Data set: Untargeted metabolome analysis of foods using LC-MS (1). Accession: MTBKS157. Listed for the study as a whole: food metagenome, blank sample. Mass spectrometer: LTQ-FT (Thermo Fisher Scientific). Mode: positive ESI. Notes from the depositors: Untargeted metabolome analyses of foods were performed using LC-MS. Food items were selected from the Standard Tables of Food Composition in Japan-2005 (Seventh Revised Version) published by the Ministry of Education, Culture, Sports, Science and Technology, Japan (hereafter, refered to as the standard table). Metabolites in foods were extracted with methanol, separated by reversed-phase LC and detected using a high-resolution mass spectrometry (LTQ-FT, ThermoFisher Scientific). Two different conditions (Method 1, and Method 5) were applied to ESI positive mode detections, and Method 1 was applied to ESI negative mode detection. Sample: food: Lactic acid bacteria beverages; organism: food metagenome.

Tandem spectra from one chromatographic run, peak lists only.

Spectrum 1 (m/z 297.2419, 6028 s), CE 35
strong (>30%): 279.2402
medium (5-30%): 197.0600 239.0433 243.0730 261.0688
weak (<5%): 96.8564 121.0973 135.0948 138.8682 152.9478 181.1862 182.7771 199.1159 203.1143 210.9259 225.0251 227.0857 237.0759

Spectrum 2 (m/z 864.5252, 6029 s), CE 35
strong (>30%): 743.2499 847.1910
medium (5-30%): 639.3469
weak (<5%): 265.2648 329.3019 353.1993 397.1221 400.9901 415.4618 433.2519 477.0143 507.5984 520.8162 529.6436 551.4560 569.0383 611.1783 655.1928 771.9592 803.4338 823.0089 845.4460

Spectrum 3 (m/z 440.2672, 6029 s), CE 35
strong (>30%): 421.9493
medium (5-30%): 175.0663 179.2028 191.1493 241.1012 339.1739 353.3655 355.7623 356.9375 385.3735 387.1949 391.3825 403.2849 404.7218 408.4103 409.4541 423.4604
weak (<5%): 145.0323 322.9706 325.1989 414.6817 425.0054

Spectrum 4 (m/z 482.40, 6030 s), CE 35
strong (>30%): 465.2998
weak (<5%): 283.1554 415.0595 433.2248 450.8924

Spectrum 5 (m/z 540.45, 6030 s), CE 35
strong (>30%): 509.4036 523.2020
medium (5-30%): 327.2504 389.0386 495.4086 504.9547 522.1629
weak (<5%): 255.9481 263.2590 293.1350 300.7793 385.2178 407.1970 413.2307 424.1006 447.1338 459.3773 469.9322 481.0958 493.9982 499.2878 524.4033

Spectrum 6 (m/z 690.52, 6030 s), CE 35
strong (>30%): 672.4922 673.3634
medium (5-30%): 309.2760 325.3293 327.3546 401.4250 418.2574 470.5731 472.4738 527.4399 528.0990 538.5587 595.3834 616.6416 620.6446 623.5718 630.4657 636.9940 641.7281 647.3234 654.3320 674.6762

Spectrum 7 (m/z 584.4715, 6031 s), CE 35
strong (>30%): 567.2175
medium (5-30%): 371.3152 433.0271 463.0624 553.1159 566.2282
weak (<5%): 220.9286 263.2205 271.1381 278.9185 287.2396 374.9294 396.8615 506.7076 509.3875 517.4438 534.6649 537.4850 543.2092 547.5283 548.3693 549.4465

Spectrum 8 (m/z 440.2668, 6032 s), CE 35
strong (>30%): 339.7182 408.8125 421.4976 422.2447
medium (5-30%): 143.0123 200.2224 252.9729 259.9554 261.0425 263.0403 265.1853 330.1169 337.0059 341.2264 343.2554 356.4268 365.7443 386.1187 391.0642 404.1494 404.9493 423.4048

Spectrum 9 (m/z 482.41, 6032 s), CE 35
strong (>30%): 465.2396
weak (<5%): 238.2601 265.3064 283.1322 432.6983 441.6600 447.1596 451.0499

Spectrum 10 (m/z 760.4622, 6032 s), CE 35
strong (>30%): 743.4286
medium (5-30%): 329.1018 463.2769 592.3799 611.2418 639.4582 656.3467 679.3746 742.7834
weak (<5%): 220.8916 352.9457 401.2805 427.3152 507.0213 523.2592 532.1138 609.2189 621.4177 655.0125 699.4948 725.3179 741.8007

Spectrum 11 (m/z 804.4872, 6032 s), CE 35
strong (>30%): 787.2427
medium (5-30%): 295.1658 322.3612 352.9252 373.1841 391.2169 461.3386 501.3629 537.2720 637.2206 655.1691 661.9750 663.3932 673.4265 681.4642 683.3148 699.2565 732.9918 759.6461 760.6349 768.9694 786.0020

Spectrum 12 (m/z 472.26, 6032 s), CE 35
strong (>30%): 453.4915 454.3628
medium (5-30%): 184.8669 215.1566 225.0656 237.8627 246.8466 281.2251 283.2300 301.2333 309.3542 316.1755 341.4214 349.4091 355.3814 381.3643 385.2676 405.1700 422.9347 426.6845 441.3778 455.2434

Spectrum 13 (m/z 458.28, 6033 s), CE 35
strong (>30%): 439.3747 440.3270 441.3353
medium (5-30%): 169.0119 178.9403 197.0846 206.2202 322.8961 337.0008 370.1262 382.7967 389.3471 390.9630 402.1912 408.2162 409.0715 412.2879 423.4999 424.3730 426.7345 427.3594 435.7425

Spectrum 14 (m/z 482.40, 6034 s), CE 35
strong (>30%): 465.2353
weak (<5%): 283.1016 415.3393 440.0570 447.0784 451.2220

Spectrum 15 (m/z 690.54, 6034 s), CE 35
strong (>30%): 279.2009 527.4664 623.1861 672.4612 673.3502
medium (5-30%): 309.0695 432.0853 433.3772 444.6952 533.3124 544.7164 547.0586 560.9921 567.1454 600.3774 605.0580 617.2422 631.7111 637.1995 641.0581 641.8055 654.6404

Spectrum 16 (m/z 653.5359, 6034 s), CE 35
strong (>30%): 635.5999
medium (5-30%): 389.0847 403.2206 439.4213 443.3806 445.4403 599.4539 612.4888 636.6955
weak (<5%): 317.9835 401.2504 425.4428 429.3337 441.4849 507.7316 568.2816 583.2840 597.3918 606.9083 617.5629 618.4751 622.5649

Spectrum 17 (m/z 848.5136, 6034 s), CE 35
strong (>30%): 831.3259
medium (5-30%): 305.0796 353.0724 396.9941 417.0474 418.9136 445.4724 489.3955 522.1130 523.1785 533.1606 549.4808 594.9541 657.3998 727.0250 727.6550 735.9826 785.8873 787.3943 788.7951 813.4554 817.4721

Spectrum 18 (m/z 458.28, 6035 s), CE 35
strong (>30%): 427.2818 440.3598 441.2318
medium (5-30%): 175.1486 184.8708 188.1535 204.9559 207.0987 225.0809 302.0348 317.2140 368.9719 377.2956 390.3429 409.2478 411.3486 412.3434 414.7151 417.1187 421.9520 426.2785 430.3828

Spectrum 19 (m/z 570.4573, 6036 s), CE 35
strong (>30%): 553.4149
medium (5-30%): 371.4348 552.3249
weak (<5%): 203.7785 223.2396 225.1576 270.7128 296.9105 308.9781 314.9784 372.3359 409.1167 418.4020 419.0783 463.4315 465.2195 477.3511 503.2914 519.6558 521.2728 524.6627 533.7761

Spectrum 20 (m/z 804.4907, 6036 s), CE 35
strong (>30%): 787.3568
medium (5-30%): 311.1443 365.6852 679.1130 724.8033 743.3167
weak (<5%): 265.1996 339.1360 373.1741 453.3770 549.0457 551.0695 649.4719 685.5952 691.6962 702.3318 705.5396 712.4364 716.7938 750.6121 766.9882 786.6277

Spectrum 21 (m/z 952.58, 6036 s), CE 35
strong (>30%): 831.4196 935.7084
medium (5-30%): 431.1599 477.0635 523.1964 701.5416 727.2632 845.9216 891.4360 917.3172 933.8765 935.0393 936.7908
weak (<5%): 329.2968 401.1906 433.1717 452.0919 519.0135 743.2061 759.2968 785.3292 906.5613

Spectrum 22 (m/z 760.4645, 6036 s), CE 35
strong (>30%): 743.3001
medium (5-30%): 463.0634 551.1802 639.7549 655.8201 741.5161
weak (<5%): 224.9232 243.0573 247.1260 264.1741 355.3026 371.4600 373.2655 417.1901 447.7589 491.3917 538.2845 583.7308 593.2075 597.8914 617.9049 717.3185

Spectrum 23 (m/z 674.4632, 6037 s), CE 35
strong (>30%): 544.9677 600.9070 639.4203 656.6287 657.2810
medium (5-30%): 287.1816 295.9652 420.2096 466.4646 487.2884 489.1943 490.9805 522.2463 527.3419 545.6884 559.2598 561.5799 583.4968 591.1298 599.4219 623.4250 655.5887

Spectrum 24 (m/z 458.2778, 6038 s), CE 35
strong (>30%): 439.3015 440.2780 441.2232
medium (5-30%): 184.9418 187.0106 188.9298 208.0976 211.2109 242.2008 283.8214 317.1732 344.2529 363.1940 367.2301 391.1390 394.8889 398.2256 400.6618 407.4450 409.1603 422.9640 427.2219

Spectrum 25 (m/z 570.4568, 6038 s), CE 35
strong (>30%): 553.3391
medium (5-30%): 371.2020 552.1788
weak (<5%): 209.2435 221.1276 265.1918 315.0738 351.1636 353.3829 359.0422 421.2950 447.9332 482.8098 501.1450 503.5051 521.3804 524.9016 527.5332 535.5872 538.2770 539.4847 568.8456

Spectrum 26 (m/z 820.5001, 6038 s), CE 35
strong (>30%): 699.2361 803.2462
medium (5-30%): 611.1944 759.3466 801.8618
weak (<5%): 329.1405 349.2404 445.2650 477.1181 483.6530 552.0715 567.2357 594.4118 595.1489 595.7676 653.5068 654.3028 655.3369 680.8828 689.9236 715.3013 803.9531

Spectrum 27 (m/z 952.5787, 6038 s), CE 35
strong (>30%): 831.2919 935.3528 935.9641
medium (5-30%): 329.1876 431.3192 433.3331 477.2192 488.7079 528.8495 611.2652 641.6948 698.5533 701.2856 727.4399 787.0729 803.4654 847.2977 891.4144 917.2485 933.6948 934.5847 937.1212

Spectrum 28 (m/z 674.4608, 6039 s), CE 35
strong (>30%): 545.0861 600.9341 655.9769 656.8436
medium (5-30%): 220.9470 331.3894 340.9778 349.4315 401.0761 477.0604 489.0803 505.9370 527.5228 571.9516 583.4375 613.3760 614.1888 615.2701 625.7764 638.3867 639.2108 657.6469

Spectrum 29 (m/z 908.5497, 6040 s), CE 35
strong (>30%): 787.4560 891.2845
medium (5-30%): 309.1729 313.3249 373.4359 413.4783 419.0900 420.0054 461.3467 477.2063 521.2083 581.5710 642.5958 653.1994 681.2108 683.3474 717.0967 742.7385 747.0901 779.3321 785.3939 838.7603

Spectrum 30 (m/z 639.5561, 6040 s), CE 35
strong (>30%): 369.3125 371.3013 389.1544 390.3415 406.8835 611.6088 612.4584 621.7352 622.6277 623.5179
medium (5-30%): 192.0840 289.0989 312.6977 327.2493 372.1286 373.4189 407.9623 411.2310 430.2188 559.2034 603.8853 621.1188

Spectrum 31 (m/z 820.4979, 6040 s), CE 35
strong (>30%): 699.2520 803.4542
medium (5-30%): 309.2254 329.3006 477.3251 522.8766 549.0573 595.2064 785.5975 802.7219
weak (<5%): 349.4300 400.8630 459.2957 545.4194 558.0459 578.0814 611.3205 612.1332 634.7957 663.3859 714.4031 745.4183

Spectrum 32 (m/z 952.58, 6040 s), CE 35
strong (>30%): 831.4351 935.4106 936.0786
medium (5-30%): 373.4417 430.8169 431.4990 432.9367 447.6846 449.0266 477.3167 529.0195 611.1314 653.2873 683.3500 685.5058 697.7166 701.4999 722.9820 809.0928 813.6667 917.0649 936.8791

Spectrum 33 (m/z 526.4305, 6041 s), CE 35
strong (>30%): 509.3924
medium (5-30%): 327.2099
weak (<5%): 221.1147 271.0560 315.0869 435.3667 477.2252 491.3527 495.2497 508.1557

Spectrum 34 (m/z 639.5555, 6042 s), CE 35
strong (>30%): 268.0925 319.0369 361.3751 369.2012 371.2368 373.2746 390.4761 407.0779 573.1935 580.7748 611.5494 612.4965 621.4562 622.5872 623.5256
medium (5-30%): 391.7742 407.7917 408.4214 549.5141 594.6771 602.4156 609.1757

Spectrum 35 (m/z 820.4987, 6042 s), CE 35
strong (>30%): 699.3182 803.3716
medium (5-30%): 352.9416 373.3118 417.3849 521.1097 523.4059 546.8083 595.1917 759.2117 779.5926 802.6416
weak (<5%): 288.7224 399.3345 401.3818 410.2538 412.8604 457.3621 495.5292 610.0465 611.3449 622.5914

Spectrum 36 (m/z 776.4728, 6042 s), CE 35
strong (>30%): 655.2404 759.3302
medium (5-30%): 463.2167 551.4097 566.1828 758.6884
weak (<5%): 255.2326 287.1830 329.2409 353.2535 357.1179 399.2153 477.1823 479.1564 505.2268 608.8928 637.1760 655.8987 672.8295 678.8596 702.4586 757.2339

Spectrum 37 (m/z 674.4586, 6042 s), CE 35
strong (>30%): 545.0633 600.7199 639.4995 656.4291 657.2580
medium (5-30%): 323.3415 415.4600 449.7609 464.2477 479.4188 522.5273 548.8769 553.1595 561.0026 580.7571 601.5745 617.6683 621.2689 625.6358 638.2722
weak (<5%): 393.4670 457.3667

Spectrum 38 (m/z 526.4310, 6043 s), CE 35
strong (>30%): 509.3113
medium (5-30%): 327.1857 508.6769
weak (<5%): 265.1475 308.9832 315.1469 459.2955 477.1640 481.0173

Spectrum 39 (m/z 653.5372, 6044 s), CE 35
strong (>30%): 635.5625
medium (5-30%): 353.2999 384.0091 389.4547 403.1445 415.7420 429.4744 471.6556 485.9662 507.4689 522.8659 541.4073 567.1320 573.2917 595.1275 599.5207 617.2766
weak (<5%): 201.0718 425.3644 481.5322 597.6144 607.6251

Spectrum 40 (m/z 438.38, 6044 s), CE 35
strong (>30%): 420.8199 421.4578
medium (5-30%): 407.2139
weak (<5%): 238.9838 246.0970 337.0493 371.2509 373.8817 382.0713 385.0659 389.0074 392.0830 393.4071 400.0085 428.7539

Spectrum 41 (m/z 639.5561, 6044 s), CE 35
strong (>30%): 389.3760 390.3212 605.3096 611.7308 612.5468 621.7557 622.5113
medium (5-30%): 205.1926 323.9381 352.9570 369.2576 387.8987 406.4301 407.2443 408.1022 443.2271 446.9521 471.4612 577.2658 585.9142 587.4849 623.2740

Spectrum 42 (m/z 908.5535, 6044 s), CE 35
strong (>30%): 787.2319 891.3226
medium (5-30%): 329.3500 743.0527 889.8984
weak (<5%): 311.1918 353.1897 373.3146 447.3517 461.2943 479.2852 489.4104 611.1789 626.8602 627.5433 637.3682 801.7440 847.5295 849.1658 873.7502 878.7911 892.3138

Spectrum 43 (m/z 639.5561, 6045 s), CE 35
strong (>30%): 371.3198 389.3179 611.5599 621.4146
medium (5-30%): 337.4028 369.2955 387.2228 406.8327 448.1536 459.3907 490.8168 525.3618 603.5797
weak (<5%): 347.2748 386.2234 429.3431 430.3307 435.4213 451.7409 517.2739 571.4171 590.5682

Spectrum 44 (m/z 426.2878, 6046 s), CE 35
strong (>30%): 390.9122 395.2324 408.4620
medium (5-30%): 120.9057 173.1546 202.1245 227.1076 229.2484 309.3089 312.0003 323.2803 338.8710 349.1725 353.7668 355.9104 371.8424 375.0000 381.3722 389.1485 390.1192 394.4570 396.1551

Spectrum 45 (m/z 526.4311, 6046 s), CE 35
strong (>30%): 509.3348
medium (5-30%): 327.2199
weak (<5%): 309.0607 315.3112 363.1863 417.3236 440.4517 477.2664 495.4394

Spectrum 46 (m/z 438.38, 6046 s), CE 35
strong (>30%): 421.2987
weak (<5%): 169.9998 171.0548 237.2439 270.9919 284.8942 337.9449 381.4131 388.9499 392.1151 397.3828 398.2891 407.3146 419.3884 420.0638

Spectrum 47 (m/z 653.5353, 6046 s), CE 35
strong (>30%): 635.4949
medium (5-30%): 247.2404 327.0933 366.2277 369.3587 383.3401 385.3987 389.3323 401.3283 403.1630 406.8673 410.7143 425.2836 425.9067 439.4673 471.4084 513.2962 595.7051 599.6309 611.8813 618.6506 643.9993

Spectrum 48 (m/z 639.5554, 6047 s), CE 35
strong (>30%): 203.8642 371.1948 389.1970 406.9593 611.5591 621.5268
medium (5-30%): 291.1722 303.0641 329.1196 369.3522 373.2197 374.2448 388.1335 411.3065 431.3943 523.2293 549.6417 553.6763 561.4920 576.2216 583.3873 608.3708

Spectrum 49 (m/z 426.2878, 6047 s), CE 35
strong (>30%): 280.9943 381.3903 395.4876 407.8894
medium (5-30%): 134.9274 143.0377 175.0798 229.1317 241.2034 354.3198 355.3061 357.0475 359.2610 362.0919 373.1540 376.0939 377.0272 380.3017 384.6836 385.2988 389.7375 409.7723

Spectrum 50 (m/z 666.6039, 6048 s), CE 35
strong (>30%): 617.4095 648.5359
medium (5-30%): 203.0945 247.0035 311.2858 319.2968 359.3213 370.8948 397.4567 482.5379 495.3091 520.5234 546.6727 568.5774 578.0978 599.3630 606.8175 612.6571 616.3072 630.7155 635.1226 647.2957

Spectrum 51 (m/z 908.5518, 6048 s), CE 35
strong (>30%): 567.1736 787.3705 891.3298
medium (5-30%): 460.9724 477.5251 484.9835 496.8508 549.3912 611.1945 612.5853 711.7984 740.4645 743.6643 764.3067 782.8546 802.4943 872.9467 873.8942
weak (<5%): 337.0582 357.0227 699.1838 846.9539

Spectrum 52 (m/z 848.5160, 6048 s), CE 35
strong (>30%): 831.3499
medium (5-30%): 271.1111 417.1077 468.3909 593.2769 699.5948 700.5445 706.3449 727.5803 742.9800 783.5106 798.4224 830.2946
weak (<5%): 251.1745 359.2371 390.0862 419.3245 478.9736 505.2336 551.2330 563.9984 780.2758

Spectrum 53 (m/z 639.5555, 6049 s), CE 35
strong (>30%): 371.2665 611.6398 621.5790
medium (5-30%): 201.2450 369.2606 387.3749 389.3679 406.8355 443.5140 569.3616 582.6119 607.2934 620.8376 622.6962
weak (<5%): 218.9089 287.2069 423.4504 425.3146 457.2646 576.3353 583.4984 590.4984

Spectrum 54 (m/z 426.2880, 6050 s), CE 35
strong (>30%): 408.2263 409.1447
medium (5-30%): 151.1291 154.9691 198.9410 243.1974 245.0450 285.0311 314.0679 315.3181 316.3120 339.2024 355.2228 358.7610 369.4403 378.3546 380.0624 381.9276 382.6547 384.8690 395.3417 396.2865

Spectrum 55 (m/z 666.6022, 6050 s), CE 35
strong (>30%): 603.6263 616.8829 617.6614 631.2669 631.8968 635.5148 648.2446 649.4891
medium (5-30%): 328.3558 361.3057 468.3793 473.4001 491.7780 517.3315 563.7944 567.1391 581.8764 585.3963 586.1421 598.6968 621.4908 630.2587

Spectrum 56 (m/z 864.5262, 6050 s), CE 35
strong (>30%): 743.2980 847.2733
medium (5-30%): 477.2144
weak (<5%): 271.0932 311.2006 417.0214 463.1528 474.4050 504.8801 551.3958 565.4874 567.3203 592.9968 611.1918 639.4442 655.4757 666.7661 670.9847 740.6283 741.4753 784.7646 818.5827

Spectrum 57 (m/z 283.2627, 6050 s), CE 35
strong (>30%): 247.2123 265.2918
medium (5-30%): 111.0308 114.8760 136.9020 150.9716 153.1051 163.0490 225.1246 241.2277
weak (<5%): 82.9127 100.8612 108.8883 123.0423 152.1145 165.1011 177.0498 185.1292 199.0537 213.2256 227.1133 252.1129

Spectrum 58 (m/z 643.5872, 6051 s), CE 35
strong (>30%): 612.4641 625.2208 626.2097
medium (5-30%): 195.0519 329.3419 363.2040 371.1383 390.3766 391.0515 433.3878 453.1075 454.7966 469.1996 481.9312 483.4174 505.0661 508.1573 541.1945 573.5564 576.5283 601.5308 624.3429

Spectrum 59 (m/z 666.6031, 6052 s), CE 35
strong (>30%): 284.3499 497.4719 594.7435 648.5458 649.5717
medium (5-30%): 475.1099 495.1142 496.3727 506.1986 553.6613 559.5098 581.1012 589.2214 601.1152 606.5167 609.6932 616.8504 617.4842 620.8065 625.1394 630.9310 651.6580

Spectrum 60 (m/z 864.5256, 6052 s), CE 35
strong (>30%): 743.3856 847.2848
medium (5-30%): 373.0868 453.2864 611.2952 639.3981
weak (<5%): 329.2690 375.3072 415.4718 441.5003 469.5615 477.2988 523.5343 613.9556 654.1673 655.2209 695.6013 699.4858 712.4370 785.5189 788.0997 828.4820
